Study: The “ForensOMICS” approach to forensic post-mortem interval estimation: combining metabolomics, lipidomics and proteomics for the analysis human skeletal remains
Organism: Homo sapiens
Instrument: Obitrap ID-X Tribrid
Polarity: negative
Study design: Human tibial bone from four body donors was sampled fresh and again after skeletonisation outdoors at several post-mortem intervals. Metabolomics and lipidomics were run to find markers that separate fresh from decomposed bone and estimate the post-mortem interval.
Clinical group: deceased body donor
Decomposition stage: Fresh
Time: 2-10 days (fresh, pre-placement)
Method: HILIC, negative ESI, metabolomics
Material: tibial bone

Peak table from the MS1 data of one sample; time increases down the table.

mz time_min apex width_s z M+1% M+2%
616.350 1.47 1.8e5 7 1 48 15
658.397 1.49 2.4e5 7 1 54 20
544.311 1.49 2.4e5 7 1 36 10
416.282 1.49 2.2e5 8 - - -
368.081 1.49 2.0e5 10 1 20 -
403.286 1.49 1.6e5 7 1 29 -
684.337 1.55 1.9e5 7 1 51 -
445.258 1.57 3.7e6 7 1 28 3
559.344 1.57 7.8e5 7 1 36 10
412.121 1.57 5.6e5 6 1 21 -
517.298 1.57 3.8e5 7 1 33 9
489.285 1.57 3.6e5 7 1 30 -
369.239 1.57 2.2e5 9 - - -
473.253 1.57 1.6e5 6 - - -
726.384 1.58 2.6e5 7 1 49 -
612.298 1.58 2.1e5 8 1 40 18
421.297 1.62 5.7e5 5 1 28 -
645.245 1.62 2.1e5 5 1 38 -
387.112 1.63 1.6e5 5 - - -
362.968 1.64 4.3e6 5 1 7 -
695.241 1.64 5.7e5 3 1 39 9
548.018 1.64 3.7e5 4 1 20 -
536.234 1.64 2.9e5 6 1 34 -
593.255 1.64 1.7e5 6 1 36 -
394.974 1.65 8.5e5 5 1 8 -
745.238 1.65 6.5e5 3 1 34 10
467.224 1.65 1.6e5 5 - - -
490.228 1.65 1.6e5 5 - - -
598.015 1.66 4.5e5 4 1 21 -
593.027 1.66 1.7e5 3 - - -
412.964 1.67 7.4e6 5 1 8 1
368.975 1.67 3.0e6 5 1 8 -
373.171 1.67 2.5e5 4 - - -
396.187 1.67 2.1e5 5 - - -
412.182 1.67 1.6e5 5 - - -
418.971 1.68 4.3e5 5 1 11 -
353.231 1.68 3.6e5 5 1 26 -
444.971 1.68 3.6e5 5 - - -
654.106 1.68 1.8e5 4 - - -
410.203 1.68 1.8e5 6 - - -
398.203 1.68 1.8e5 5 - - -
462.961 1.69 1.7e6 5 1 11 -
380.975 1.69 2.5e5 4 - - -
363.142 1.69 1.7e5 5 - - -
512.958 1.71 4.4e5 5 1 10 -
476.977 1.72 3.7e5 6 1 11 -
534.982 1.72 3.1e5 5 - - -
666.057 1.73 2.4e6 5 1 49 14
355.228 1.74 2.4e5 4 1 22 -
562.954 1.74 1.8e5 5 - - -
371.278 1.77 2.4e5 8 1 24 -
421.278 1.80 3.8e5 11 - - -
736.135 1.80 2.1e5 6 1 49 -
421.224 1.81 3.9e5 8 1 19 -
447.141 1.81 4.0e5 6 1 24 -
513.017 1.81 3.6e5 8 1 16 -
353.199 1.81 2.7e5 8 1 24 -
656.883 1.81 2.1e5 8 - - -
583.116 1.81 1.6e5 6 - - -
379.154 1.82 1.0e6 6 1 19 5
384.933 1.82 6.1e5 9 1 7 -
520.908 1.82 4.9e5 8 1 11 -
365.139 1.82 3.2e5 7 - - -
515.129 1.82 2.7e5 6 1 23 -
373.043 1.83 2.3e5 9 - - -
379.208 1.84 2.0e5 8 1 24 -
452.921 1.85 5.5e5 9 - - -
588.895 1.85 3.5e5 9 1 11 -
468.895 1.85 1.7e5 7 - - -
363.214 1.86 2.7e5 10 1 27 -
397.224 1.89 1.7e5 9 - - -
597.132 1.90 1.8e5 8 - - -
393.170 1.92 7.7e5 9 1 22 -
461.157 1.92 3.1e5 9 1 25 -
529.145 1.92 2.6e5 8 1 26 -
447.062 1.92 2.5e5 8 1 39 24
395.242 1.92 1.7e5 6 1 28 -
657.457 1.93 1.7e5 5 1 44 12
371.064 1.95 1.9e5 6 1 32 14
489.276 1.98 2.1e6 5 1 29 5
431.263 1.98 3.2e5 6 1 25 -
407.185 1.99 4.5e5 6 1 21 5
543.160 1.99 1.7e5 6 1 22 -
671.472 1.99 1.7e5 7 1 44 16
475.173 2.00 2.2e5 6 1 25 -
439.352 2.00 2.0e5 6 1 30 -
365.216 2.01 4.0e5 6 1 18 -
415.268 2.01 3.6e5 6 1 20 -
381.229 2.03 2.3e5 5 1 18 -
473.281 2.05 1.4e6 5 1 32 -
615.009 2.05 8.7e5 6 1 16 -
596.999 2.05 2.0e5 6 - - -
631.999 2.08 2.0e5 6 1 20 -
489.276 2.12 1.5e6 5 1 29 6
405.226 2.12 1.6e5 6 1 30 -
681.001 2.17 4.9e5 6 1 19 -
665.006 2.17 2.0e5 5 1 18 -
373.044 2.17 1.9e5 9 1 31 17
616.985 2.17 1.7e5 6 1 18 -
538.313 2.19 3.8e5 6 1 30 6
588.329 2.19 1.5e5 5 1 34 -
564.328 2.22 1.1e6 6 1 30 6
419.049 2.22 2.8e5 9 - - -
394.294 2.25 3.0e5 5 1 25 -
730.998 2.25 1.7e5 7 1 34 -
715.003 2.25 1.5e5 6 1 23 -
599.318 2.27 4.9e5 5 1 34 10
508.303 2.31 1.6e5 5 1 30 -
524.298 2.32 4.9e5 9 1 30 -
669.456 2.40 5.7e5 6 1 45 12
701.425 2.40 3.5e5 6 1 42 18
447.062 2.40 2.2e5 6 1 35 22
655.419 2.40 2.1e5 5 1 39 11
733.134 2.40 1.7e5 6 1 65 41
540.329 2.41 1.7e7 6 1 28 6
608.316 2.41 1.2e6 6 1 31 7
676.303 2.41 5.1e5 7 1 34 8
744.290 2.41 2.7e5 7 - - -
1035.659 2.41 2.2e5 5 1 63 18
480.308 2.41 1.8e5 6 1 31 -
695.472 2.42 3.0e5 6 1 40 -
566.344 2.46 7.0e6 7 1 31 6
452.276 2.46 5.1e5 6 1 24 4
634.331 2.47 5.3e5 7 1 32 8
702.319 2.47 2.4e5 7 1 30 9
488.282 2.47 1.7e5 6 1 42 9
635.505 2.48 4.2e5 5 1 51 15
749.591 2.48 2.2e5 6 1 60 20
371.219 2.48 1.5e5 4 1 22 -
478.292 2.49 6.7e5 7 1 28 -
592.360 2.50 1.8e5 6 1 37 -
405.266 2.53 2.6e5 7 1 24 -
479.334 2.53 1.7e5 9 1 37 -
524.334 2.55 6.1e5 6 1 30 -
416.372 2.58 7.0e6 5 1 27 4
379.156 2.58 2.1e5 5 1 31 -
464.282 2.58 1.7e5 4 1 34 -
554.344 2.59 4.4e5 7 1 36 6
611.505 2.59 3.0e5 5 1 51 14
559.471 2.59 2.6e5 4 1 34 9
650.607 2.59 2.1e5 4 1 46 11
725.591 2.59 1.6e5 4 1 59 22
499.362 2.60 6.2e5 5 1 31 7
581.138 2.60 5.5e5 5 1 49 33
725.482 2.60 3.0e5 7 1 49 15
526.349 2.62 1.4e6 6 1 30 5
436.281 2.62 1.2e6 5 1 22 8
463.341 2.62 2.8e5 5 1 25 -
525.378 2.63 8.4e5 7 1 29 7
709.487 2.63 1.5e5 23 1 53 -
552.365 2.66 1.7e6 6 1 30 7
462.297 2.67 3.6e5 8 1 28 -
697.487 2.73 1.8e5 6 1 51 -
368.081 2.80 2.8e5 64 1 21 -
568.360 2.81 1.4e7 6 1 31 5
449.310 2.81 2.3e6 13 - - -
636.347 2.81 1.1e6 6 1 29 7
704.334 2.81 4.9e5 6 1 35 9
465.302 2.81 3.4e5 5 - - -
1091.721 2.81 1.6e5 4 1 63 20
840.308 2.81 1.5e5 6 1 34 -
639.445 2.81 1.5e5 8 1 36 -
772.321 2.82 2.6e5 6 1 36 12
587.505 2.82 1.8e5 4 1 50 12
355.157 2.83 1.0e6 6 1 29 -
419.318 2.83 3.9e5 12 1 28 -
481.329 2.83 2.3e5 9 - - -
511.471 2.83 2.0e5 3 1 31 -
368.245 2.83 1.5e5 9 - - -
665.461 2.83 1.5e5 7 1 43 -
491.357 2.84 4.3e6 12 1 36 8
594.375 2.84 3.6e5 7 1 35 8
513.378 2.84 1.5e5 6 1 35 -
480.308 2.85 3.8e6 6 1 24 4
379.267 2.85 6.4e5 9 - - -
658.397 2.85 6.1e5 12 1 52 22
811.591 2.85 3.8e5 5 1 62 18
544.311 2.85 2.9e5 9 - - -
369.239 2.85 2.8e5 8 1 24 -
548.295 2.85 2.5e5 6 - - -
403.287 2.85 2.1e5 9 - - -
405.266 2.85 2.1e5 8 - - -
617.352 2.85 1.8e5 12 1 37 -
537.487 2.85 1.7e5 3 - - -
569.335 2.86 2.0e5 10 - - -
378.274 2.88 2.0e6 10 - - -
367.242 2.88 7.7e5 8 - - -
653.461 2.88 6.3e5 6 1 41 12
450.313 2.88 6.2e5 14 - - -
837.606 2.88 4.4e5 6 1 56 17
685.487 2.88 2.9e5 6 1 42 10
727.497 2.88 2.8e5 9 - - -
378.916 2.88 2.3e5 217 - - -
728.497 2.88 2.3e5 9 - - -
466.301 2.88 2.0e5 9 1 35 -
730.436 2.88 1.7e5 13 1 64 -
380.270 2.88 1.6e5 9 - - -
381.172 2.89 1.2e6 5 1 25 3
613.521 2.89 5.7e5 6 1 51 15
616.350 2.89 4.2e5 12 - - -
563.502 2.89 4.1e5 5 - - -
711.502 2.89 3.6e5 10 1 50 24
727.607 2.89 1.8e5 6 1 68 28
809.575 2.89 1.8e5 6 1 42 -
691.534 2.89 1.6e5 9 1 54 -
511.174 2.89 1.5e5 12 1 36 11
679.476 2.91 3.8e5 9 1 44 10
370.295 2.92 2.4e5 6 1 28 -
655.157 2.99 8.1e5 5 1 55 39
577.445 2.99 1.7e5 6 - - -
464.313 3.09 8.9e5 6 1 26 4
554.380 3.10 4.0e5 6 1 36 6
369.299 3.15 1.9e5 5 1 25 -
521.383 3.27 4.8e5 6 1 34 7
384.933 3.37 2.1e5 158 - - -
452.921 3.37 2.0e5 216 - - -
677.473 3.38 1.8e5 6 1 46 40
515.349 3.39 2.3e6 6 1 33 32
383.188 3.39 1.9e6 6 1 26 5
525.378 3.39 8.1e5 6 1 33 7
687.502 3.39 4.2e5 6 1 46 12
615.536 3.39 3.8e5 5 1 36 17
379.267 3.39 3.8e5 9 1 24 -
567.533 3.39 2.9e5 3 1 39 9
481.329 3.39 2.4e5 7 1 28 36
447.346 3.39 1.8e5 6 1 31 -
763.643 3.39 1.7e5 4 1 44 -
479.372 3.40 5.4e6 6 1 32 6
542.368 3.40 1.5e6 6 1 31 6
367.242 3.40 6.8e5 6 1 22 44
394.261 3.40 4.1e5 7 - - -
704.493 3.40 3.6e5 7 1 52 15
729.512 3.40 2.8e5 8 - - -
544.311 3.40 2.0e5 8 1 40 13
419.351 3.40 2.0e5 7 1 28 -
711.502 3.40 1.8e5 13 1 52 -
703.490 3.41 3.8e5 8 - - -
713.518 3.43 8.0e5 9 1 46 11
730.510 3.43 4.6e5 8 1 39 11
509.383 3.43 1.9e5 6 1 35 -
639.354 3.45 3.1e5 6 1 40 -
372.310 3.45 1.9e5 6 1 26 -
729.175 3.50 9.7e5 5 1 67 53
381.227 3.57 2.9e5 6 1 26 7
427.232 3.58 4.3e6 6 1 31 6
417.204 3.58 1.0e6 6 1 29 37
913.580 3.64 1.7e5 6 1 69 -
951.571 3.67 1.9e5 6 1 72 -
961.600 3.69 4.1e5 6 1 63 21
469.259 3.92 2.8e5 6 1 23 71
566.245 3.92 1.6e5 5 1 36 66
423.310 4.06 1.6e5 6 1 29 35
459.325 4.07 2.6e5 6 1 35 7
803.194 4.22 6.5e5 6 1 75 57
820.184 4.23 1.6e5 7 1 79 67
1151.701 4.26 4.5e5 7 1 69 28
819.596 4.38 1.7e5 16 1 52 -
667.477 4.39 3.2e5 13 1 44 -
507.367 4.43 1.5e5 6 - - -
803.601 4.50 1.8e5 24 - - -
693.492 4.56 8.8e5 13 1 45 29
710.482 4.56 1.9e5 17 - - -
683.463 4.57 2.0e5 14 - - -
505.330 4.65 4.7e5 6 1 37 9
677.497 4.68 3.4e5 9 1 46 -
763.560 4.76 1.6e5 10 1 48 14
461.362 4.89 2.7e5 6 1 30 8
523.362 5.09 2.5e5 6 1 35 7
779.601 5.10 2.5e5 12 - - -
877.212 5.20 6.2e5 6 1 77 69
806.621 5.20 1.7e5 10 1 37 -
894.202 5.21 1.9e5 6 1 66 56
805.617 5.23 3.2e5 10 - - -
719.532 5.32 3.4e6 6 1 45 11
787.519 5.32 3.3e5 7 1 45 13
669.492 5.35 8.3e5 12 1 43 11
686.482 5.42 2.5e5 17 1 63 27
809.485 5.43 1.9e5 13 - - -
745.547 5.45 2.5e6 6 - - -
747.553 5.45 2.8e5 7 1 22 -
813.534 5.45 2.6e5 6 1 44 -
746.551 5.47 1.0e6 7 - - -
712.498 5.47 3.8e5 14 1 47 12
695.508 5.48 2.2e6 13 1 45 13
685.479 5.48 3.9e5 14 - - -
653.497 5.50 2.8e5 8 1 42 -
479.372 5.52 5.7e5 6 1 33 6
679.513 5.61 7.1e5 19 1 48 13
523.362 5.65 4.4e5 6 1 35 7
721.548 5.74 2.6e5 6 1 41 11
572.430 5.80 4.3e6 5 1 38 8
552.461 5.80 1.9e5 5 - - -
733.548 5.91 2.5e6 6 1 44 10
801.535 5.91 3.0e5 6 1 45 15
885.546 5.91 1.6e5 6 1 51 20
643.440 5.93 3.3e5 5 1 38 11
508.347 6.03 2.6e5 176 - - -
763.558 6.08 9.9e5 6 1 44 10
1023.729 6.08 1.7e5 20 - - -
598.503 6.10 1.8e5 6 1 51 10
1068.664 6.11 2.6e5 6 1 58 23
1007.735 6.13 2.0e5 24 - - -
671.507 6.13 1.7e5 17 1 50 13
951.230 6.16 6.7e5 6 1 87 76
968.220 6.17 1.6e5 6 1 83 71
697.523 6.22 3.5e5 16 1 48 12
446.904 6.29 1.6e5 219 - - -
559.344 6.32 2.0e5 98 1 40 -
706.597 6.32 1.8e5 7 1 48 16
514.891 6.33 1.6e5 180 - - -
974.599 6.38 1.6e5 4 1 51 19
906.613 6.39 9.5e5 5 1 53 14
616.350 6.40 3.2e5 125 - - -
681.529 6.40 2.4e5 8 - - -
1173.757 6.45 3.4e5 4 1 68 -
737.536 6.46 5.9e5 8 1 50 44
747.564 6.47 5.3e7 6 1 45 12
815.550 6.47 4.4e6 8 1 45 12
687.538 6.47 9.5e5 7 - - -
799.528 6.47 4.3e5 7 1 44 13
764.553 6.47 1.9e5 8 1 39 -
697.524 6.48 2.8e5 10 - - -
877.520 6.49 5.6e5 8 1 51 16
791.601 6.49 2.2e5 7 1 57 16
883.537 6.49 9.5e5 9 1 49 15
688.542 6.49 3.9e5 7 - - -
945.507 6.49 2.6e5 9 - - -
805.522 6.49 2.3e5 9 1 52 42
753.376 6.49 2.2e5 6 - - -
741.819 6.49 2.2e5 7 - - -
951.524 6.52 3.4e5 10 1 44 12
1175.770 6.52 2.5e5 6 1 78 32
817.617 6.54 7.1e5 6 1 53 15
809.612 6.55 1.9e5 6 1 44 13
659.511 6.56 1.7e5 6 - - -
773.578 6.59 1.1e6 7 1 47 13
577.445 6.59 7.1e5 6 1 40 8
841.566 6.59 1.7e5 7 1 40 15
679.513 6.59 1.7e5 7 1 36 -
844.635 6.60 2.1e5 8 1 36 9
843.632 6.63 3.9e5 8 - - -
623.450 6.63 2.8e5 7 1 45 -
707.543 6.67 1.5e5 8 1 47 -
802.557 6.73 8.5e5 6 1 49 14
554.477 6.78 4.8e6 6 1 37 7
544.448 6.78 1.9e6 6 1 39 32
571.467 6.78 1.4e6 6 1 37 -
668.454 6.78 6.2e5 6 1 57 15
622.464 6.78 2.7e5 6 1 35 -
593.488 6.78 1.8e5 6 1 38 -
705.529 6.80 2.4e5 7 1 44 -
744.561 6.82 6.0e5 6 1 45 11
817.617 6.82 5.1e5 5 1 58 -
828.573 6.82 2.0e5 6 1 64 -
733.559 6.82 1.8e5 13 - - -
885.553 6.84 3.1e5 6 1 49 16
749.579 6.85 6.3e6 6 1 45 11
817.566 6.85 8.5e5 6 1 50 12
843.632 6.86 4.4e5 6 1 49 17
731.544 6.86 4.2e5 6 1 50 -
580.492 6.90 4.9e6 5 1 39 8
570.464 6.90 1.9e6 5 - - -
597.483 6.90 1.3e6 6 1 38 9
694.469 6.90 6.0e5 6 1 52 17
572.462 6.90 6.0e5 5 1 42 7
593.440 6.90 3.3e5 5 1 36 7
648.480 6.90 2.9e5 5 1 49 10
835.626 6.90 2.5e5 6 1 46 -
619.503 6.90 1.9e5 6 1 44 -
831.633 6.91 3.0e5 5 1 49 17
759.575 6.91 2.0e5 8 1 50 -
639.445 6.94 2.4e5 6 1 41 10
1025.249 6.96 6.0e5 6 1 94 89
897.553 6.99 1.6e5 6 1 53 18
761.579 7.00 3.4e6 6 1 45 14
829.566 7.00 5.3e5 6 1 46 17
559.344 7.04 2.1e5 35 1 41 -
807.629 7.08 3.1e5 9 1 43 12
785.591 7.08 3.1e5 7 1 54 23
793.616 7.09 2.7e5 14 1 59 14
508.348 7.10 2.8e5 70 1 37 -
788.542 7.11 1.6e5 10 - - -
556.492 7.13 2.3e5 5 1 38 -
805.618 7.14 7.8e5 7 1 61 -
833.647 7.14 3.5e5 5 1 58 -
446.904 7.14 3.1e5 24 1 9 -
514.891 7.14 2.7e5 24 - - -
979.698 7.14 2.6e5 6 1 73 -
981.713 7.14 2.1e5 5 1 50 -
975.705 7.14 1.7e5 8 1 68 -
949.691 7.14 1.5e5 7 1 46 24
997.707 7.14 1.5e5 5 1 67 -
377.271 7.15 1.2e7 6 1 25 2
367.242 7.15 1.5e6 6 1 22 33
394.261 7.15 9.0e5 6 1 25 4
658.397 7.15 5.8e5 121 - - -
691.534 7.15 5.1e5 6 1 50 86
416.282 7.15 3.9e5 8 1 31 -
455.248 7.15 3.3e5 6 1 26 -
544.311 7.15 2.9e5 8 1 30 12
